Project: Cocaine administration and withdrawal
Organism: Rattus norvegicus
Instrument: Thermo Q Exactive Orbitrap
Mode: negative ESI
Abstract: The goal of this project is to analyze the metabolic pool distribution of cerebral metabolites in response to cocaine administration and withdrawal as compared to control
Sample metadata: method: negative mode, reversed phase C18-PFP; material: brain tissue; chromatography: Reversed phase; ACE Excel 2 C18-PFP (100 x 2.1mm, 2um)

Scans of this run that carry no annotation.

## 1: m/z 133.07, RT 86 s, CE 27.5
m/z:133.17 intensity:999

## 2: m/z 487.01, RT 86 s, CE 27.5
m/z:243.05 intensity:999

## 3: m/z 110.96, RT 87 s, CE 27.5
m/z:111.06 intensity:999

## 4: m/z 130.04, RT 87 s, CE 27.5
m/z:130.05 intensity:999

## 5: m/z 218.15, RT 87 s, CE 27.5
m/z:87.95 intensity:999,
m/z:146.05 intensity:84

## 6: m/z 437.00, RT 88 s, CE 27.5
m/z:218.05 intensity:999

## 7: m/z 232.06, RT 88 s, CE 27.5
m/z:80.93 intensity:57,
m/z:151.37 intensity:104,
m/z:151.98 intensity:999,
m/z:153.12 intensity:91

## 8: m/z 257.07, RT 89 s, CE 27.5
m/z:124.88 intensity:999

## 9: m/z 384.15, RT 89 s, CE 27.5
m/z:128.98 intensity:66,
m/z:134.97 intensity:999,
m/z:175.93 intensity:218,
m/z:187.93 intensity:223,
m/z:247.95 intensity:688,
m/z:254.12 intensity:107

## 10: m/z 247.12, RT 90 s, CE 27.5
m/z:117.89 intensity:999,
m/z:127.90 intensity:553

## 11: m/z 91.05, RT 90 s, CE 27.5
m/z:58.90 intensity:58,
m/z:70.93 intensity:115,
m/z:88.95 intensity:45,
m/z:91.03 intensity:999

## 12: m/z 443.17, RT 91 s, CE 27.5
m/z:326.14 intensity:863,
m/z:327.14 intensity:158,
m/z:355.22 intensity:124,
m/z:357.20 intensity:278,
m/z:381.17 intensity:487,
m/z:399.17 intensity:704,
m/z:400.40 intensity:204,
m/z:401.22 intensity:999,
m/z:402.16 intensity:239,
m/z:425.07 intensity:272

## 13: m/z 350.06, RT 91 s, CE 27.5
m/z:128.04 intensity:232,
m/z:144.99 intensity:92,
m/z:154.98 intensity:140,
m/z:197.01 intensity:113,
m/z:240.08 intensity:501,
m/z:266.02 intensity:76,
m/z:271.98 intensity:855,
m/z:284.01 intensity:999,
m/z:305.46 intensity:80,
m/z:306.15 intensity:266

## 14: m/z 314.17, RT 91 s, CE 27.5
m/z:151.95 intensity:999

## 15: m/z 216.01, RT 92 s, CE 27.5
m/z:79.91 intensity:137,
m/z:80.88 intensity:159,
m/z:135.99 intensity:999,
m/z:137.01 intensity:98,
m/z:216.11 intensity:136

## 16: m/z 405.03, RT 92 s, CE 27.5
m/z:215.84 intensity:373,
m/z:225.13 intensity:999,
m/z:261.08 intensity:270,
m/z:272.02 intensity:300,
m/z:290.15 intensity:340,
m/z:344.03 intensity:269,
m/z:360.30 intensity:429,
m/z:361.26 intensity:860,
m/z:362.16 intensity:610,
m/z:386.45 intensity:536

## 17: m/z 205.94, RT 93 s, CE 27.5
m/z:78.92 intensity:999,
m/z:96.84 intensity:50,
m/z:160.96 intensity:111,
m/z:161.98 intensity:62

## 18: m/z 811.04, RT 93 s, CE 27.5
m/z:405.07 intensity:999

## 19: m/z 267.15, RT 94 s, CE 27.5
m/z:135.12 intensity:999

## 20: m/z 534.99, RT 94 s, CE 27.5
m/z:267.21 intensity:999

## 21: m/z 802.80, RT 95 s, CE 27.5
m/z:267.07 intensity:613,
m/z:534.28 intensity:70,
m/z:534.99 intensity:999

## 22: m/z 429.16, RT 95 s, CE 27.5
m/z:134.91 intensity:999

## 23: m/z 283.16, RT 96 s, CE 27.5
m/z:150.95 intensity:999,
m/z:152.05 intensity:58

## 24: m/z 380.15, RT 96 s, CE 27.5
m/z:263.13 intensity:58,
m/z:308.11 intensity:999,
m/z:309.13 intensity:117,
m/z:362.14 intensity:207

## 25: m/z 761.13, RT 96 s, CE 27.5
m/z:380.16 intensity:999

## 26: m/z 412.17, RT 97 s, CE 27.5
m/z:127.92 intensity:71,
m/z:134.91 intensity:337,
m/z:283.07 intensity:999

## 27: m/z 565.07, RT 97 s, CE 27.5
m/z:282.20 intensity:999

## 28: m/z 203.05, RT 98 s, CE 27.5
m/z:96.93 intensity:43,
m/z:121.01 intensity:41,
m/z:123.00 intensity:504,
m/z:124.08 intensity:42,
m/z:172.89 intensity:999,
m/z:174.01 intensity:62,
m/z:202.97 intensity:85

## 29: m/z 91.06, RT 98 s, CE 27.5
m/z:58.90 intensity:53,
m/z:71.02 intensity:84,
m/z:88.93 intensity:42,
m/z:90.93 intensity:999

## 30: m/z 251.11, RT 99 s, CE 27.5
m/z:135.01 intensity:999,
m/z:136.04 intensity:54,
m/z:161.08 intensity:50
